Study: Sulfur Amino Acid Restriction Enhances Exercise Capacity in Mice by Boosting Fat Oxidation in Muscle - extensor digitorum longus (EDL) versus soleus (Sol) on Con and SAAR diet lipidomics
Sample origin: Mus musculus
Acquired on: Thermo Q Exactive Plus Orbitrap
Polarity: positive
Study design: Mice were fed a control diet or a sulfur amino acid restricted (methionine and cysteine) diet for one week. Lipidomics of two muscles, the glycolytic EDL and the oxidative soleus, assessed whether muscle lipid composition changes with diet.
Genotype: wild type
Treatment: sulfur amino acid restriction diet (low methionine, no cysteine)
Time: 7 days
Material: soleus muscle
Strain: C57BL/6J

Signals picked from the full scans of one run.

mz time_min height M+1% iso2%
916.737 19.01 7.5e6 65 -
850.784 19.01 5.5e6 58 15
842.722 19.03 2.2e8 59 -
912.800 19.03 9.3e6 62 -
830.721 19.06 2.0e7 56 17
848.768 19.06 9.6e6 56 -
924.799 19.06 3.9e6 58 -
821.739 19.06 3.3e6 - -
792.707 19.08 4.1e8 55 16
862.784 19.08 3.0e7 65 18
521.456 19.08 4.1e6 36 -
876.799 19.10 1.5e7 63 21
868.737 19.13 2.3e8 61 -
871.746 19.13 8.7e6 17 -
938.815 19.13 8.1e6 66 -
942.753 19.13 5.2e6 70 -
892.737 19.15 3.9e7 - -
547.471 19.15 6.9e6 39 8
818.723 19.17 6.7e8 57 17
888.800 19.17 5.1e7 62 20
902.815 19.17 2.7e7 59 19
874.783 19.17 1.3e7 72 -
780.707 19.20 6.2e6 48 13
856.737 19.22 1.2e7 56 21
894.752 19.24 2.0e8 64 22
900.799 19.24 1.7e7 61 -
964.830 19.24 6.5e6 57 24
918.752 19.27 4.0e7 64 -
573.487 19.27 4.9e6 - -
844.738 19.29 7.8e8 59 18
914.815 19.29 4.8e7 66 22
928.831 19.29 2.7e7 61 19
880.716 19.29 2.0e7 65 23
806.722 19.29 1.9e7 54 15
926.815 19.31 1.5e7 61 -
882.752 19.31 6.3e6 70 -
768.706 19.34 3.0e7 54 15
838.785 19.34 4.1e6 61 17
952.830 19.36 8.7e6 59 -
870.754 19.38 7.2e8 62 20
940.831 19.38 3.6e7 64 21
832.738 19.38 2.8e7 61 17
944.768 19.38 2.0e7 67 -
954.846 19.38 1.8e7 74 26
794.722 19.41 2.4e8 56 16
864.801 19.41 2.5e7 60 19
878.815 19.41 1.3e7 61 20
850.785 19.41 5.1e6 51 -
686.607 19.43 3.5e6 43 10
876.799 19.48 9.9e6 62 -
549.487 19.48 5.0e6 47 8
820.738 19.50 5.4e8 57 17
896.768 19.50 4.7e8 64 22
890.816 19.50 4.8e7 62 19
904.830 19.50 2.5e7 65 20
858.753 19.50 2.4e7 59 18
966.846 19.50 1.6e7 70 24
980.862 19.50 7.0e6 68 24
547.471 19.52 3.7e6 48 -
902.814 19.57 1.3e7 62 -
846.754 19.59 8.1e8 59 18
916.831 19.59 5.7e7 64 22
920.768 19.59 4.0e7 68 -
930.846 19.59 3.0e7 67 23
884.768 19.59 1.5e7 62 20
808.738 19.62 6.4e6 57 19
573.487 19.64 4.3e6 37 -
946.784 19.66 2.4e7 67 -
928.831 19.66 2.0e7 61 -
955.849 19.66 7.6e6 - -
872.770 19.68 9.6e8 61 19
942.846 19.71 5.8e7 68 21
956.862 19.71 3.1e7 69 22
834.754 19.71 1.9e7 52 16
954.846 19.73 1.2e7 - -
796.738 19.75 3.5e7 56 15
866.817 19.75 5.1e6 55 17
968.862 19.78 2.7e7 71 24
982.878 19.78 1.2e7 67 24
980.862 19.78 3.7e6 67 -
898.784 19.80 6.7e8 62 21
860.769 19.80 3.2e7 61 17
601.518 19.80 3.6e6 - -
822.754 19.82 3.7e8 56 18
892.832 19.82 3.8e7 62 20
906.846 19.82 1.9e7 66 21
878.816 19.82 6.9e6 59 -
886.784 19.87 2.9e7 63 19
549.487 19.87 7.1e6 46 6
922.783 19.89 3.3e7 69 -
924.799 19.89 2.3e7 58 -
904.830 19.89 1.3e7 62 -
714.638 19.89 6.1e6 42 13
848.770 19.92 8.1e8 58 19
918.846 19.92 6.3e7 66 24
932.862 19.92 3.4e7 62 20
948.799 19.94 1.4e7 65 -
575.502 19.94 9.0e6 43 5
874.785 19.99 8.7e8 60 20
930.846 19.99 1.5e7 61 -
